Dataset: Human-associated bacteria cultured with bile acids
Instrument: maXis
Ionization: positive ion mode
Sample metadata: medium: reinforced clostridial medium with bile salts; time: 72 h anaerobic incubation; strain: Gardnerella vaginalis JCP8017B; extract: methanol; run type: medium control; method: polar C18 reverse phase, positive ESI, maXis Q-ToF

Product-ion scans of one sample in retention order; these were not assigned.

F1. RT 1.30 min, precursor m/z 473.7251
• 86.0763 — 1.00
• 143.1030 — 0.71
• 129.0853 — 0.58
• 388.6702 — 0.56
• 262.0927 — 0.38
• 299.1653 — 0.30
• 186.1098 — 0.30
• 245.0696 — 0.29
• 84.0596 — 0.28
• 337.1491 — 0.25
• 351.6600 — 0.23
• 227.0597 — 0.22
• 317.1689 — 0.21
• 242.1762 — 0.20

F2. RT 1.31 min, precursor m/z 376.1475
• 216.1115 — 1.00
• 293.1421 — 0.43
• 86.0779 — 0.31
• 181.0841 — 0.31
• 341.1642 — 0.27
• 201.1125 — 0.26
• 129.0851 — 0.18
• 143.1045 — 0.16
• 110.0545 — 0.15
• 198.1034 — 0.14
• 217.1135 — 0.14
• 209.0832 — 0.12
• 84.0587 — 0.11
• 342.1673 — 0.11

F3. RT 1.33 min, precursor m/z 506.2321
• 279.1287 — 1.00
• 216.1110 — 0.99
• 422.1912 — 0.63
• 116.0539 — 0.38
• 234.1217 — 0.37
• 180.0884 — 0.34
• 150.0761 — 0.33
• 263.1668 — 0.29
• 309.1353 — 0.28
• 185.0404 — 0.27
• 307.1213 — 0.26
• 211.0698 — 0.26
• 110.0527 — 0.25
• 130.0349 — 0.25

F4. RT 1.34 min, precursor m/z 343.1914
• 116.0539 — 1.00
• 187.0942 — 0.60
• 227.0922 — 0.43
• 86.0768 — 0.42
• 201.1114 — 0.39
• 127.0704 — 0.28
• 129.0864 — 0.27
• 155.0668 — 0.27
• 102.0378 — 0.24
• 110.0541 — 0.18
• 84.0240 — 0.17
• 229.1047 — 0.15
• 84.0596 — 0.14
• 244.1180 — 0.13

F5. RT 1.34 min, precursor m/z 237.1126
• 120.0644 — 1.00
• 129.0848 — 0.13
• 86.0784 — 0.12
• 84.0613 — 0.09
• 110.0528 — 0.08
• 121.0683 — 0.06
• 146.0782 — 0.06
• 158.0014 — 0.05
• 226.1033 — 0.05
• 103.0363 — 0.05
• 156.0652 — 0.05
• 136.0719 — 0.04
• 193.0203 — 0.04
• 116.0528 — 0.04

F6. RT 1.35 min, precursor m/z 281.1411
• 136.0602 — 1.00
• 129.0867 — 0.30
• 165.0412 — 0.27
• 110.0549 — 0.24
• 123.0284 — 0.23
• 84.0618 — 0.22
• 119.0320 — 0.21
• 120.0634 — 0.19
• 84.0252 — 0.19
• 182.0690 — 0.10
• 107.0314 — 0.10
• 147.0240 — 0.10
• 216.0600 — 0.09
• 88.0196 — 0.08

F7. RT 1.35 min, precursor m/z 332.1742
• 86.0771 — 1.00
• 201.0729 — 0.39
• 84.0250 — 0.33
• 110.0533 — 0.25
• 215.1275 — 0.19
• 102.0355 — 0.14
• 202.0761 — 0.13
• 129.0873 — 0.13
• 84.0605 — 0.11
• 90.0359 — 0.10
• 201.1117 — 0.09
• 187.1300 — 0.09
• 156.0637 — 0.08
• 197.1136 — 0.08

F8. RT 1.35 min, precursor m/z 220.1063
• 120.0640 — 1.00
• 110.0545 — 0.20
• 130.0499 — 0.19
• 158.0443 — 0.16
• 86.0777 — 0.11
• 132.0284 — 0.10
• 91.0334 — 0.10
• 157.0589 — 0.10
• 103.0364 — 0.09
• 124.0594 — 0.09
• 95.0369 — 0.09
• 156.0585 — 0.07
• 98.0064 — 0.07
• 175.0772 — 0.06

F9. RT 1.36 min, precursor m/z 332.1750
• 86.0772 — 1.00
• 201.0748 — 0.31
• 84.0242 — 0.28
• 90.0355 — 0.24
• 102.0371 — 0.20
• 84.0618 — 0.18
• 215.1288 — 0.17
• 110.0535 — 0.14
• 155.0691 — 0.12
• 129.0854 — 0.10
• 197.1168 — 0.07
• 122.0433 — 0.06
• 183.0647 — 0.06
• 202.0771 — 0.05

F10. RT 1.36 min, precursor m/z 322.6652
• 86.0770 — 1.00
• 143.1033 — 0.94
• 86.0407 — 0.81
• 175.1064 — 0.63
• 120.0653 — 0.28
• 171.0641 — 0.28
• 269.1178 — 0.26
• 143.0670 — 0.21
• 187.0565 — 0.20
• 129.0890 — 0.20
• 116.0534 — 0.20
• 173.1154 — 0.20
• 144.1067 — 0.19
• 87.0800 — 0.16

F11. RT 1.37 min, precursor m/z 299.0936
• 86.0773 — 1.00
• 173.1161 — 0.56
• 201.1118 — 0.47
• 110.0544 — 0.47
• 84.0600 — 0.41
• 120.0661 — 0.31
• 155.1022 — 0.30
• 110.0805 — 0.18
• 130.0683 — 0.14
• 182.0377 — 0.13
• 128.0558 — 0.13
• 136.0589 — 0.13
• 155.0688 — 0.12
• 156.0617 — 0.11

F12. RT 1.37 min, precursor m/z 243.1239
• 141.0872 — 1.00
• 225.1490 — 0.75
• 84.0619 — 0.65
• 113.0900 — 0.56
• 86.0776 — 0.46
• 197.1526 — 0.45
• 152.1288 — 0.34
• 112.0587 — 0.27
• 85.0217 — 0.23
• 142.0901 — 0.20
• 84.0255 — 0.16
• 114.0262 — 0.14
• 226.1519 — 0.13
• 113.0166 — 0.10

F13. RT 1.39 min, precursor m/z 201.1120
• 86.0769 — 1.00
• 116.0535 — 0.32
• 128.9359 — 0.30
• 173.1137 — 0.29
• 156.0920 — 0.28
• 171.1000 — 0.26
• 114.0184 — 0.26
• 87.0795 — 0.25
• 128.0919 — 0.24
• 84.0597 — 0.21
• 84.0253 — 0.21
• 110.0501 — 0.19
• 175.1045 — 0.18
• 111.0378 — 0.16

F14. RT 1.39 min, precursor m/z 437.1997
• 203.0907 — 1.00
• 136.0601 — 0.68
• 280.1107 — 0.17
• 207.1011 — 0.17
• 137.0639 — 0.13
• 84.0598 — 0.12
• 129.0878 — 0.11
• 120.0648 — 0.10
• 204.0934 — 0.10
• 229.1202 — 0.09
• 261.1290 — 0.09
• 156.0670 — 0.08
• 87.0363 — 0.08
• 175.1019 — 0.08

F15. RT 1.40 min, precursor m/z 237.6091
• 120.0638 — 1.00
• 84.0613 — 0.32
• 136.0604 — 0.19
• 129.0855 — 0.17
• 110.0592 — 0.16
• 225.1642 — 0.12
• 85.0626 — 0.11
• 115.0716 — 0.11
• 121.0685 — 0.10
• 141.0871 — 0.09
• 92.0349 — 0.08
• 102.0027 — 0.07
• 147.0974 — 0.07
• 127.0669 — 0.07

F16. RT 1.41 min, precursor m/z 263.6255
• 110.0538 — 1.00
• 84.0249 — 0.68
• 227.1032 — 0.54
• 86.0770 — 0.31
• 132.0859 — 0.18
• 197.1185 — 0.11
• 143.1027 — 0.09
• 209.0911 — 0.09
• 102.0376 — 0.08
• 223.1429 — 0.07
• 251.1453 — 0.07
• 156.0625 — 0.06
• 166.0494 — 0.06
• 228.1063 — 0.06

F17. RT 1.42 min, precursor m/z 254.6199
• 110.0545 — 1.00
• 84.0244 — 0.30
• 129.0851 — 0.18
• 84.0606 — 0.15
• 227.1012 — 0.15
• 86.0762 — 0.13
• 195.1025 — 0.10
• 156.0622 — 0.10
• 112.0713 — 0.09
• 120.0663 — 0.07
• 81.0127 — 0.07
• 234.1145 — 0.07
• 175.1036 — 0.06
• 228.1033 — 0.06

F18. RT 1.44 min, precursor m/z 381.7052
• 136.0598 — 1.00
• 129.0863 — 0.62
• 215.1276 — 0.30
• 147.0301 — 0.21
• 239.1418 — 0.21
• 240.1216 — 0.18
• 181.0855 — 0.17
• 110.0539 — 0.17
• 297.1347 — 0.16
• 156.0622 — 0.10
• 171.0608 — 0.09
• 84.0271 — 0.09
• 128.0641 — 0.09
• 201.1107 — 0.08

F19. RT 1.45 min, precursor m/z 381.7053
• 136.0600 — 1.00
• 129.0861 — 0.47
• 215.1264 — 0.33
• 110.0531 — 0.20
• 240.1220 — 0.19
• 91.0356 — 0.15
• 84.0614 — 0.12
• 239.1444 — 0.12
• 147.0295 — 0.11
• 84.0239 — 0.11
• 120.0643 — 0.10
• 227.1042 — 0.08
• 156.0627 — 0.08
• 301.1094 — 0.08

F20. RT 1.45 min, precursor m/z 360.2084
• 86.0777 — 1.00
• 148.0457 — 0.35
• 185.1537 — 0.33
• 247.1184 — 0.27
• 129.0855 — 0.25
• 84.0612 — 0.24
• 143.1011 — 0.20
• 84.0246 — 0.19
• 130.0333 — 0.16
• 110.0549 — 0.14
• 185.0407 — 0.13
• 87.0820 — 0.10
• 175.1063 — 0.10
• 261.1390 — 0.09

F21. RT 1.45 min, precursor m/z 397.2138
• 110.0537 — 1.00
• 227.1037 — 0.51
• 155.0688 — 0.48
• 156.0612 — 0.40
• 209.0913 — 0.31
• 129.0822 — 0.26
• 86.0764 — 0.26
• 311.1557 — 0.22
• 86.0401 — 0.19
• 84.0617 — 0.18
• 147.0475 — 0.15
• 186.1144 — 0.15
• 139.0712 — 0.14
• 251.1395 — 0.14

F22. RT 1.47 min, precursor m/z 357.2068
• 86.0772 — 1.00
• 129.0866 — 0.63
• 244.1215 — 0.53
• 84.0613 — 0.40
• 147.0619 — 0.32
• 86.0406 — 0.30
• 148.0459 — 0.28
• 185.1511 — 0.23
• 189.0718 — 0.20
• 130.0325 — 0.17
• 183.1385 — 0.13
• 155.0671 — 0.13
• 141.0885 — 0.11
• 247.1171 — 0.10

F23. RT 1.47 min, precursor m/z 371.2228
• 197.1153 — 1.00
• 86.0778 — 0.71
• 84.0611 — 0.58
• 130.0698 — 0.48
• 129.0866 — 0.38
• 84.0262 — 0.35
• 110.0551 — 0.31
• 129.0487 — 0.25
• 173.0798 — 0.23
• 155.0696 — 0.22
• 120.0623 — 0.20
• 147.0975 — 0.18
• 352.1226 — 0.17
• 143.0664 — 0.16

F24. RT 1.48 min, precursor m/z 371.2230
• 197.1149 — 1.00
• 130.0698 — 0.86
• 84.0263 — 0.54
• 84.0615 — 0.54
• 371.2219 — 0.49
• 86.0771 — 0.49
• 155.0659 — 0.35
• 110.0541 — 0.33
• 173.0824 — 0.28
• 129.0876 — 0.27
• 129.0549 — 0.24
• 127.0700 — 0.22
• 147.0966 — 0.21
• 243.0154 — 0.18

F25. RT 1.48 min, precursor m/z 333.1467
• 86.0774 — 1.00
• 159.0783 — 0.64
• 129.0882 — 0.52
• 84.0250 — 0.40
• 130.0349 — 0.37
• 130.0482 — 0.36
• 170.0449 — 0.33
• 201.0726 — 0.25
• 110.0539 — 0.22
• 132.0636 — 0.16
• 136.0620 — 0.15
• 99.0345 — 0.15
• 157.0843 — 0.15
• 155.0673 — 0.14

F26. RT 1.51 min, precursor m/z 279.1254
• 136.0599 — 1.00
• 116.0527 — 0.29
• 91.0363 — 0.22
• 119.0328 — 0.20
• 137.0636 — 0.11
• 114.0382 — 0.07
• 112.0053 — 0.06
• 84.0605 — 0.05
• 120.0644 — 0.05
• 92.0379 — 0.05
• 158.0144 — 0.04
• 129.0853 — 0.04
• 122.0445 — 0.03
• 260.1364 — 0.03

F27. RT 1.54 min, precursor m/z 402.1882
• 84.0611 — 1.00
• 129.0858 — 0.69
• 130.0337 — 0.58
• 84.0257 — 0.57
• 148.0478 — 0.53
• 86.0779 — 0.49
• 240.1251 — 0.49
• 235.0826 — 0.48
• 102.0370 — 0.44
• 185.0802 — 0.41
• 355.1531 — 0.36
• 167.0685 — 0.33
• 173.0814 — 0.30
• 217.0685 — 0.26

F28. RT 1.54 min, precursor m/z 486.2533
• 245.1031 — 1.00
• 86.0778 — 0.59
• 187.0952 — 0.23
• 110.0538 — 0.22
• 131.1042 — 0.21
• 208.0863 — 0.20
• 84.0251 — 0.18
• 129.0874 — 0.17
• 256.1205 — 0.16
• 226.0726 — 0.15
• 167.0664 — 0.13
• 147.0606 — 0.11
• 156.0676 — 0.11
• 185.0828 — 0.11

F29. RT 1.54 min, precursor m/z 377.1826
• 216.1127 — 1.00
• 293.1421 — 0.34
• 341.1662 — 0.21
• 198.1021 — 0.17
• 129.0853 — 0.17
• 116.0534 — 0.15
• 173.1171 — 0.11
• 323.1536 — 0.11
• 215.1273 — 0.11
• 359.1851 — 0.11
• 110.0518 — 0.10
• 84.0624 — 0.09
• 295.1440 — 0.09
• 342.1659 — 0.08

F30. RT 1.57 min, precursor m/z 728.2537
• 147.0627 — 1.00
• 262.0926 — 0.56
• 245.0656 — 0.42
• 444.2462 — 0.40
• 728.2516 — 0.22
• 244.0793 — 0.21
• 331.1418 — 0.21
• 679.3300 — 0.20
• 385.2104 — 0.20
• 189.0764 — 0.19
• 130.0346 — 0.19
• 91.0185 — 0.18
• 171.0602 — 0.17
• 612.2620 — 0.17
